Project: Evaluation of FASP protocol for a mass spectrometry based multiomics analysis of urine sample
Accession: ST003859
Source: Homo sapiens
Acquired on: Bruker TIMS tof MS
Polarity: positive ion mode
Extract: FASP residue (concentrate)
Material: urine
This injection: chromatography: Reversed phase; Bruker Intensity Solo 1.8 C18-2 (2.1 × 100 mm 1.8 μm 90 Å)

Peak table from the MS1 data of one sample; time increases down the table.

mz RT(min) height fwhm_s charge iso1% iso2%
321.3136 20.70 2.2e3 11 - - -
660.5227 20.71 2.2e3 26 - - -
701.5439 20.74 9.1e3 64 - - -
688.5674 20.74 2.2e3 44 - - -
705.5671 20.77 4.3e3 47 - - -
743.5544 20.78 2.3e3 55 - - -
420.2780 20.79 3.1e3 41 - - -
360.3220 20.81 9.7e3 6 1 22 6
717.5388 20.81 6.5e3 43 1 49 -
441.2952 20.81 6.3e3 24 1 32 9
702.5473 20.81 4.8e3 39 - - -
403.2434 20.88 5.3e3 36 - - -
301.0735 20.88 2.2e3 19 1 32 -
261.1294 20.89 4.3e3 21 - - -
331.2226 20.89 4.2e3 25 1 24 -
274.2727 20.89 4.1e3 32 1 20 -
447.2695 20.90 2.8e3 37 - - -
463.3008 20.92 5.6e3 124 - - -
245.0981 20.96 2.5e3 17 - - -
217.1036 20.98 2.5e3 19 - - -
657.5024 20.98 2.4e3 25 - - -
305.1554 20.98 2.2e3 23 - - -
289.1240 21.01 2.3e3 20 - - -
265.9609 21.06 3.4e3 15 - - -
507.3265 21.06 2.4e3 34 - - -
60.0442 21.06 2.3e3 4 - - -
419.2747 21.07 1.1e4 129 - - -
781.1825 21.07 8.1e3 10 1 70 64
294.9373 21.09 9.1e3 2 - - -
288.9203 21.10 1.0e4 2 - - -
725.5521 21.10 8.5e3 3 1 51 -
835.6611 21.10 5.2e3 3 1 65 29
304.8931 21.10 4.9e3 2 - - -
872.5338 21.10 4.7e3 2 1 61 -
848.5344 21.10 3.8e3 3 1 50 -
834.5928 21.10 3.2e3 3 1 43 -
832.5773 21.10 2.9e3 3 1 62 -
38.9631 21.10 2.9e3 3 - - -
809.6449 21.10 2.7e3 3 1 62 -
793.5415 21.10 2.4e3 2 1 43 -
